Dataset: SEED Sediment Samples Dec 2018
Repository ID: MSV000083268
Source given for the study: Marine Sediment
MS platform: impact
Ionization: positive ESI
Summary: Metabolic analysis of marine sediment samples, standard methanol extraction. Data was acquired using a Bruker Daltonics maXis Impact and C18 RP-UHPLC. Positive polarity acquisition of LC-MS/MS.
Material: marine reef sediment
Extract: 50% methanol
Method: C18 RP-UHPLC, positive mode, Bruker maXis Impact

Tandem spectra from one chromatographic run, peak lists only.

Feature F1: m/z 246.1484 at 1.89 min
100.111[100.0]
148.005[43.9]
151.078[32.1]
160.082[52.7]
237.142[84.5]
246.145[46.7]

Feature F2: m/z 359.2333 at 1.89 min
202.105[6.8]
209.165[9.5]
237.145[18.3]
246.147[100.0]
249.157[38.2]
265.121[34.5]
283.133[20.1]
301.147[35.3]
311.126[8.9]
329.135[5.8]

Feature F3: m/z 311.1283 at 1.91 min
148.007[6.9]
247.115[8.0]
249.157[21.0]
265.123[100.0]
266.122[12.3]
283.132[98.3]
284.137[11.6]
301.143[86.1]
302.148[13.5]
311.130[15.3]

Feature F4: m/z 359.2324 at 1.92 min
202.103[7.8]
209.166[10.0]
237.144[13.1]
246.149[100.0]
249.156[22.3]
265.124[14.9]
283.134[35.8]
301.145[16.9]
311.126[12.0]
329.139[8.3]

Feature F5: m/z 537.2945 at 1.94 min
249.157[7.1]
265.123[15.6]
283.134[12.3]
301.144[14.9]
311.128[100.0]
312.130[12.9]
329.138[43.4]
330.140[11.2]
491.291[15.0]

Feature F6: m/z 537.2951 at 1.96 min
249.156[10.2]
265.121[14.4]
283.131[21.4]
301.143[17.3]
311.128[100.0]
312.133[22.0]
329.138[65.3]
330.143[13.3]
491.291[19.9]

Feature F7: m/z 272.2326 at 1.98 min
83.084[7.2]
100.111[100.0]
101.115[10.0]
209.165[35.2]
227.175[47.4]
228.180[4.3]

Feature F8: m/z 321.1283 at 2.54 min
145.015[15.6]
163.026[8.5]
189.042[9.9]
207.054[7.7]
233.068[7.4]
251.078[6.3]
261.129[35.5]
277.096[12.5]
319.137[100.0]
321.132[16.7]

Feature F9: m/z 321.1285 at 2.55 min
102.887[5.6]
145.015[4.4]
163.029[8.1]
189.040[5.4]
207.050[7.4]
233.070[5.8]
251.079[5.8]
261.131[41.5]
277.102[4.7]
319.135[100.0]

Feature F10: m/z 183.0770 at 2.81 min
100.991[75.5]
117.038[11.8]
119.001[33.3]
124.991[9.8]
126.043[12.7]
139.051[29.0]
143.002[10.0]
145.017[100.0]
163.027[57.2]
181.039[12.3]

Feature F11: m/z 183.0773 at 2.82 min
98.975[22.9]
100.990[93.4]
117.037[20.2]
119.000[22.1]
126.043[17.4]
139.051[23.9]
145.017[100.0]
161.063[20.2]
163.027[49.6]
181.037[14.9]

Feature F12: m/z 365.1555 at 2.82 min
305.156[42.9]
306.161[5.6]
363.163[100.0]
365.159[9.1]

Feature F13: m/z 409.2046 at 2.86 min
391.194[100.0]
392.196[15.3]
393.201[4.4]
409.206[74.4]

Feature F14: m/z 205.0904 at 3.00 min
100.991[69.0]
113.035[9.7]
119.001[17.4]
126.043[13.3]
139.051[24.8]
145.017[100.0]
161.012[9.9]
161.064[29.1]
163.026[41.7]
189.043[62.9]

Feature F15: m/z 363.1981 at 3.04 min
361.183[100.0]
363.199[81.4]

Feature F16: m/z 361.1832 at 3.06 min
89.060[0.6]
215.138[0.6]
361.183[100.0]

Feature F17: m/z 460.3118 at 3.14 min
89.059[59.6]
133.084[100.0]
134.090[6.2]
135.089[5.1]
177.113[21.6]
221.138[7.0]
407.185[6.1]
415.256[22.7]

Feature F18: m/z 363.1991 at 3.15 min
362.242[12.7]
363.199[100.0]

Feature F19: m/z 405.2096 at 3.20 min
89.060[1.3]
405.210[100.0]

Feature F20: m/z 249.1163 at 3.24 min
100.990[45.5]
139.051[37.9]
145.017[96.8]
161.064[57.0]
163.027[71.5]
189.043[100.0]
205.090[30.8]
207.054[71.2]
227.103[34.4]
233.069[86.7]

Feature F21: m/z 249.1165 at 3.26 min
100.991[34.4]
145.016[100.0]
161.065[36.0]
163.027[63.7]
183.075[31.7]
189.043[96.6]
207.053[49.1]
227.102[23.8]
233.069[73.4]
249.115[36.7]

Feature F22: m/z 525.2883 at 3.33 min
271.130[2.7]
525.289[100.0]

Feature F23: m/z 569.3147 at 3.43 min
293.143[1.3]
569.316[100.0]

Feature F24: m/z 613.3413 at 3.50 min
133.085[0.5]
315.156[1.9]
315.658[0.6]
613.342[100.0]

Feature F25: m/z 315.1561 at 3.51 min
145.016[35.5]
161.064[28.2]
163.028[31.1]
189.043[57.1]
207.054[43.5]
233.069[79.1]
251.079[38.7]
277.096[45.4]
293.143[45.5]
315.155[100.0]

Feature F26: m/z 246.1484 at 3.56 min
166.016[13.4]
174.102[11.9]
183.109[8.1]
192.113[7.8]
201.127[11.6]
210.132[11.3]
219.133[22.4]
228.137[95.3]
237.142[100.0]
246.148[55.3]

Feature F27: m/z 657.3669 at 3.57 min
133.085[0.6]
337.169[0.8]
657.368[100.0]

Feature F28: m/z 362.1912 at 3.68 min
89.059[28.4]
133.085[11.2]
177.112[7.5]
189.043[11.4]
207.053[6.7]
233.070[11.2]
251.082[7.7]
277.099[8.0]
359.684[17.2]
362.191[100.0]

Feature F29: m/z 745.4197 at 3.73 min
133.085[0.7]
745.419[100.0]

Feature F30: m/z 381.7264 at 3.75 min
89.058[100.0]
133.084[62.5]
177.111[28.7]
189.042[23.7]
207.056[27.6]
233.071[56.1]
251.079[48.0]
262.126[26.8]
277.096[37.6]
359.186[29.3]

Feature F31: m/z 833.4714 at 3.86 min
89.059[1.0]
133.086[1.5]
831.458[1.9]
833.472[100.0]

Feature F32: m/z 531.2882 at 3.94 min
89.059[3.0]
133.084[2.2]
437.234[3.5]
472.259[3.1]
481.261[3.0]
525.290[2.5]
528.279[7.4]
528.781[6.4]
529.280[2.6]
531.287[100.0]

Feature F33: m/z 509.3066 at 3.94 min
89.059[14.6]
133.085[13.2]
472.256[100.0]
472.757[39.7]
473.259[23.0]

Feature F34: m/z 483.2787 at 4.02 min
89.059[23.2]
133.087[14.4]
144.075[6.4]
177.110[14.8]
481.261[100.0]

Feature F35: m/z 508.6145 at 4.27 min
89.060[7.7]
133.086[8.5]
177.113[4.8]
437.241[4.6]
449.242[5.2]
481.264[7.1]
493.267[4.4]
506.608[23.9]
506.942[16.9]
508.614[100.0]

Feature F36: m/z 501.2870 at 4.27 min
89.060[92.2]
133.086[100.0]
177.113[51.2]
349.185[27.8]
393.212[30.2]
405.215[22.3]
437.241[43.8]
449.240[42.4]
481.265[54.9]
493.267[36.3]

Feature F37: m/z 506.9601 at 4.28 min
89.060[91.4]
133.087[100.0]
177.112[63.9]
277.099[29.7]
393.208[30.2]
405.214[35.4]
437.241[45.7]
449.241[35.8]
481.266[65.4]
493.265[55.8]

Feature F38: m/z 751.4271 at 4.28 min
89.060[3.9]
133.086[8.4]
177.113[4.4]
525.294[1.6]
569.318[1.9]
613.346[2.0]
657.374[1.7]
748.418[2.9]
748.919[2.4]
751.426[100.0]

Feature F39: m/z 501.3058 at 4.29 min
73.029[17.2]
80.055[10.6]
87.044[20.8]
89.060[98.3]
101.060[13.4]
102.068[21.6]
124.081[14.4]
133.086[100.0]
145.087[17.5]
177.113[30.5]

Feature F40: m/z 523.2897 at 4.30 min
89.060[8.4]
133.086[9.5]
177.113[4.8]
437.238[3.6]
449.241[3.3]
481.268[5.6]
493.264[4.5]
521.285[23.7]
521.618[16.4]
523.289[100.0]

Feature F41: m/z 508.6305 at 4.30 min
89.060[74.7]
133.087[100.0]
145.087[16.6]
177.113[38.5]
349.187[14.8]
393.211[15.2]
437.240[25.0]
449.241[12.7]
481.265[29.8]
493.266[16.4]

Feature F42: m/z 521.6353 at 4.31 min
89.061[70.6]
133.086[100.0]
177.113[60.0]
277.097[26.8]
393.213[24.4]
405.214[23.8]
437.240[49.1]
449.238[48.3]
481.267[60.8]
493.264[39.6]

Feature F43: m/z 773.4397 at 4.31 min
89.060[4.1]
133.086[8.6]
177.113[3.8]
525.295[1.9]
569.321[2.1]
613.349[1.6]
657.377[1.9]
770.436[2.7]
770.937[2.1]
773.440[100.0]

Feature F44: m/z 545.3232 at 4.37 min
73.027[7.1]
80.054[9.2]
87.042[11.8]
89.058[94.6]
101.058[7.7]
102.067[18.8]
124.079[12.6]
133.084[100.0]
145.085[15.6]
177.109[22.0]

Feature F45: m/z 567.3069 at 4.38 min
89.059[5.6]
133.084[7.9]
144.076[3.5]
177.110[5.3]
481.261[4.0]
525.287[4.0]
537.285[3.8]
565.301[17.0]
565.635[14.3]
567.307[100.0]

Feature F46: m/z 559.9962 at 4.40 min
80.053[8.7]
87.042[15.8]
89.058[77.4]
101.058[10.0]
102.066[11.6]
124.078[20.0]
133.083[100.0]
145.083[15.9]
146.091[8.0]
177.110[35.0]

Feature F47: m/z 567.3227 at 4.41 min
89.058[93.6]
133.084[100.0]
144.073[18.6]
177.110[52.9]
393.203[17.7]
437.231[19.7]
481.257[17.5]
525.282[27.0]
564.300[21.3]
565.297[24.2]

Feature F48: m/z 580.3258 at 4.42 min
87.043[12.7]
89.058[65.2]
133.083[100.0]
144.074[17.5]
177.109[41.0]
393.203[13.8]
437.226[12.3]
481.255[16.3]
525.279[22.8]
569.310[28.0]

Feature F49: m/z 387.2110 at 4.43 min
89.058[100.0]
98.983[20.2]
101.095[21.1]
124.998[20.8]
143.007[4.2]
145.120[66.7]
146.124[5.8]
169.024[7.6]
187.034[27.1]
243.097[37.2]

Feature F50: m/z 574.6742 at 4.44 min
87.042[13.0]
89.059[75.0]
102.066[15.1]
124.078[11.3]
133.084[100.0]
145.082[12.3]
177.109[25.8]
185.117[13.4]
425.155[24.4]
431.173[29.1]

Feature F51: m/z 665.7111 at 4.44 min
89.059[16.8]
133.085[18.3]
177.110[9.3]
425.158[11.1]
431.175[100.0]
432.180[16.7]
569.313[9.1]
663.315[4.6]

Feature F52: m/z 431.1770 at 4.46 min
124.936[14.3]
185.114[4.0]
287.062[12.6]
288.066[0.8]
431.177[100.0]

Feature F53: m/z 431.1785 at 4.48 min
124.937[15.3]
142.947[0.8]
185.114[5.0]
287.063[14.1]
288.065[1.3]
431.178[100.0]

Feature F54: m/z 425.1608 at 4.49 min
162.946[6.2]
180.956[7.1]
224.990[3.5]
242.992[3.7]
265.051[4.5]
281.047[26.7]
299.055[31.4]
307.060[4.4]
325.072[17.4]
425.161[100.0]

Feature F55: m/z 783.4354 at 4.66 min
89.058[4.4]
133.086[8.4]
215.127[4.6]
783.436[100.0]

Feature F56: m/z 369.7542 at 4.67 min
89.057[6.1]
123.116[17.6]
229.143[100.0]
230.148[12.3]
291.941[5.6]

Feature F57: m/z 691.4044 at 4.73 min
129.093[4.7]
137.133[6.3]
149.022[7.3]
149.062[9.0]
302.178[7.7]
331.201[48.9]
332.205[9.1]
361.206[5.5]
390.243[6.2]
691.406[100.0]

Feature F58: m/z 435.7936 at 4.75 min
123.116[18.2]
139.112[5.5]
140.144[16.6]
185.144[18.3]
229.143[100.0]
230.152[23.0]
295.159[5.5]

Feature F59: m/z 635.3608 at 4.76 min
137.133[2.5]
199.132[2.2]
215.129[1.8]
284.165[2.7]
301.191[1.8]
302.177[2.1]
584.349[1.7]
632.370[5.1]
633.401[25.9]
635.361[100.0]

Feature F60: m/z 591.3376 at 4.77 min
114.065[5.0]
133.084[6.4]
199.132[19.2]
310.161[3.2]
589.333[3.0]
591.334[100.0]
